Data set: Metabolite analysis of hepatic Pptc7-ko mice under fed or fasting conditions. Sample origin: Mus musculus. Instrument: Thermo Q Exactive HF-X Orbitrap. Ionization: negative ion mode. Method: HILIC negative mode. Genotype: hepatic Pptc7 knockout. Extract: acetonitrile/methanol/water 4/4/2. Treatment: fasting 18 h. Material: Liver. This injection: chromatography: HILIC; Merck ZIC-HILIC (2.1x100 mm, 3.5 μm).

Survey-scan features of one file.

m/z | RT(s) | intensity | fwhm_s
712.4934 | 407 | 5.1e6 | 8
796.5123 | 407 | 1.3e6 | 7
370.9233 | 407 | 7.1e5 | 30
310.9565 | 407 | 1.3e6 | 39
208.9343 | 407 | 7.2e5 | 42
234.9287 | 408 | 1.4e6 | 30
313.9311 | 408 | 1.3e6 | 65
256.0196 | 408 | 1.1e6 | 86
478.2945 | 408 | 1.1e6 | 33
294.9424 | 408 | 1.0e6 | 27
372.8653 | 408 | 1.0e6 | 29
524.2788 | 408 | 9.8e5 | 43
209.0453 | 408 | 7.4e5 | 32
293.9454 | 409 | 1.7e6 | 28
274.8807 | 409 | 1.5e6 | 25
512.2694 | 409 | 1.1e6 | 11
235.9211 | 409 | 8.2e5 | 29
500.2789 | 409 | 7.6e5 | 38
476.2785 | 411 | 1.1e6 | 26
148.9695 | 411 | 7.5e5 | 31
255.0481 | 411 | 6.7e5 | 14
156.9979 | 411 | 2.7e6 | 336
157.0052 | 411 | 9.5e5 | 163
235.9535 | 412 | 4.4e6 | 84
516.2897 | 412 | 2.1e6 | 11
214.9139 | 412 | 1.0e6 | 28
167.9311 | 412 | 7.7e5 | 36
140.9073 | 413 | 9.5e5 | 4
146.8494 | 413 | 8.4e5 | 4
172.8094 | 413 | 7.9e5 | 4
141.1235 | 413 | 7.4e5 | 4
233.1533 | 413 | 6.9e5 | 9
232.6934 | 413 | 6.5e5 | 4
87.0078 | 414 | 1.4e6 | 52
140.9856 | 414 | 9.2e5 | 16
207.9938 | 414 | 1.0e6 | 9
174.9542 | 415 | 4.4e6 | 26
84.9503 | 415 | 4.0e6 | 37
156.0006 | 415 | 3.7e6 | 336
226.9963 | 415 | 2.4e6 | 155
480.3101 | 415 | 2.1e6 | 31
136.9905 | 415 | 1.9e6 | 49
296.0737 | 415 | 1.4e6 | 11
233.9780 | 415 | 1.0e6 | 22
453.2821 | 415 | 7.5e5 | 28
173.9569 | 415 | 6.6e6 | 26
155.9462 | 415 | 1.7e6 | 27
268.0772 | 415 | 1.5e6 | 8
91.0292 | 415 | 1.3e6 | 3
143.0455 | 415 | 9.9e5 | 12
349.0768 | 415 | 7.4e5 | 7
99.0079 | 417 | 4.0e6 | 18
111.0079 | 417 | 3.2e6 | 7
85.0034 | 417 | 1.9e6 | 5
91.0292 | 417 | 1.3e6 | 10
156.9435 | 417 | 1.1e6 | 25
98.0238 | 417 | 1.7e6 | 25
228.9934 | 417 | 7.9e5 | 154
214.1084 | 418 | 9.0e5 | 8
176.0381 | 419 | 4.7e6 | 9
892.6080 | 419 | 3.9e6 | 8
452.2787 | 419 | 3.3e6 | 28
794.5725 | 419 | 1.2e6 | 8
899.5664 | 419 | 9.0e5 | 5
84.0446 | 419 | 8.5e5 | 10
909.5509 | 419 | 2.2e6 | 5
767.5442 | 419 | 2.1e6 | 10
791.5421 | 419 | 2.0e6 | 8
847.5621 | 419 | 1.6e6 | 8
867.5504 | 419 | 1.0e6 | 8
890.5933 | 421 | 2.4e6 | 8
137.9858 | 422 | 1.4e6 | 84
848.5640 | 422 | 8.4e5 | 8
766.5405 | 422 | 4.6e6 | 9
790.5389 | 422 | 3.8e6 | 8
229.1556 | 422 | 2.5e6 | 8
170.9963 | 422 | 2.4e6 | 15
871.5356 | 422 | 2.2e6 | 5
838.5617 | 422 | 2.0e6 | 9
823.5623 | 422 | 1.9e6 | 9
881.5200 | 422 | 1.2e6 | 5
843.5506 | 422 | 1.1e6 | 9
795.5760 | 422 | 7.1e5 | 7
293.1760 | 422 | 7.0e5 | 12
111.0079 | 423 | 2.7e6 | 10
162.0224 | 424 | 5.1e6 | 15
85.0034 | 424 | 1.8e6 | 8
768.5542 | 424 | 1.5e6 | 9
124.9872 | 424 | 6.6e5 | 21
146.0274 | 424 | 1.9e6 | 11
147.9458 | 425 | 1.0e6 | 78
825.5764 | 425 | 6.8e5 | 9
196.0281 | 425 | 5.9e6 | 13
144.0012 | 425 | 1.2e6 | 14
175.0242 | 425 | 8.9e5 | 7
799.5622 | 426 | 5.9e6 | 5
861.5505 | 426 | 5.1e6 | 4
859.5330 | 426 | 4.9e6 | 6
210.0439 | 426 | 3.0e6 | 13
819.5509 | 426 | 3.0e6 | 7
770.5718 | 426 | 1.6e6 | 7
740.5250 | 426 | 1.2e6 | 10
830.5927 | 426 | 8.4e5 | 6
827.5957 | 426 | 7.1e5 | 5
802.5595 | 426 | 1.6e6 | 6
229.1446 | 426 | 1.2e6 | 12
804.5762 | 426 | 7.0e5 | 4
114.9354 | 427 | 2.6e6 | 2
93.0085 | 427 | 7.6e5 | 20
790.5639 | 428 | 3.8e6 | 4
792.5779 | 428 | 3.5e6 | 4
788.5476 | 428 | 1.1e6 | 5
821.5627 | 428 | 9.0e5 | 8
833.5202 | 428 | 4.5e6 | 3
174.9541 | 428 | 2.7e6 | 7
898.5804 | 428 | 2.3e6 | 6
155.9462 | 428 | 1.0e6 | 8
718.5408 | 428 | 7.1e5 | 3
232.9790 | 429 | 6.2e6 | 7
173.9569 | 429 | 4.6e6 | 6
156.9435 | 429 | 7.9e5 | 6
233.9241 | 429 | 2.7e6 | 7
135.0305 | 429 | 1.5e6 | 6
91.0292 | 429 | 1.3e6 | 4
148.9059 | 429 | 7.7e5 | 15
292.8917 | 430 | 3.8e6 | 6
310.9023 | 430 | 3.3e6 | 6
235.9536 | 430 | 2.5e6 | 9
292.9460 | 430 | 2.2e6 | 7
234.9215 | 430 | 2.0e6 | 7
370.8690 | 430 | 1.2e6 | 7
293.8913 | 430 | 7.0e5 | 7
349.0768 | 430 | 3.2e6 | 5
114.9354 | 430 | 2.9e6 | 4
146.9077 | 430 | 1.7e6 | 15
330.0693 | 430 | 8.2e5 | 6
352.0513 | 431 | 8.4e5 | 5
256.0196 | 431 | 6.7e5 | 11
314.9281 | 432 | 2.4e6 | 8
374.8948 | 432 | 9.3e5 | 7
254.9067 | 432 | 7.3e5 | 9
114.9354 | 433 | 2.3e6 | 9
254.9611 | 433 | 2.0e6 | 10
244.8972 | 433 | 1.5e6 | 8
243.8993 | 433 | 1.4e6 | 9
336.9100 | 433 | 8.9e5 | 8
124.0008 | 434 | 2.7e6 | 49
147.9622 | 434 | 6.5e5 | 13
91.0292 | 434 | 1.4e6 | 9
140.9856 | 434 | 8.4e5 | 3
155.8735 | 436 | 7.7e5 | 15
271.9407 | 436 | 1.4e6 | 11
305.0232 | 437 | 2.6e6 | 9
135.9702 | 437 | 2.1e6 | 10
219.9774 | 437 | 1.9e6 | 7
116.9336 | 437 | 1.0e6 | 27
116.9716 | 437 | 7.1e5 | 9
299.0063 | 438 | 5.0e6 | 6
85.0034 | 438 | 2.2e6 | 15
381.0096 | 438 | 1.6e6 | 5
283.0287 | 438 | 1.2e6 | 6
167.9312 | 438 | 1.2e6 | 13
220.9957 | 438 | 8.3e5 | 32
316.9789 | 438 | 6.7e5 | 6
234.9757 | 438 | 6.6e6 | 12
253.0315 | 438 | 5.2e6 | 6
218.9581 | 438 | 2.9e6 | 17
317.9768 | 438 | 2.7e6 | 6
236.9711 | 438 | 2.3e6 | 11
226.9963 | 438 | 2.3e6 | 15
127.0004 | 438 | 1.6e6 | 12
197.9628 | 438 | 1.1e6 | 15
374.9925 | 438 | 9.6e5 | 5
184.0097 | 438 | 9.2e5 | 22
387.0265 | 438 | 8.4e5 | 9
238.9482 | 438 | 8.1e5 | 8
228.9934 | 438 | 7.8e5 | 15
217.9602 | 438 | 6.8e5 | 12
890.5929 | 439 | 4.0e6 | 3
374.2451 | 439 | 1.1e6 | 27
327.2331 | 439 | 1.0e6 | 33
892.6079 | 440 | 5.4e6 | 3
209.9687 | 440 | 1.5e6 | 3
888.5768 | 440 | 7.3e5 | 3
102.0188 | 441 | 2.0e6 | 12
129.0185 | 441 | 1.8e6 | 3
106.9799 | 441 | 1.0e6 | 4
146.0274 | 441 | 6.5e5 | 6
790.5404 | 441 | 5.4e6 | 3
190.0353 | 441 | 1.9e6 | 10
946.5804 | 441 | 1.5e6 | 4
862.5614 | 441 | 1.3e6 | 3
794.5721 | 441 | 1.1e6 | 3
847.5620 | 441 | 1.1e6 | 3
867.5500 | 441 | 9.9e5 | 3
854.5927 | 441 | 6.5e5 | 3
281.2487 | 442 | 5.6e6 | 11
766.5404 | 442 | 5.3e6 | 3
838.5618 | 442 | 2.4e6 | 3
922.5802 | 442 | 1.4e6 | 3
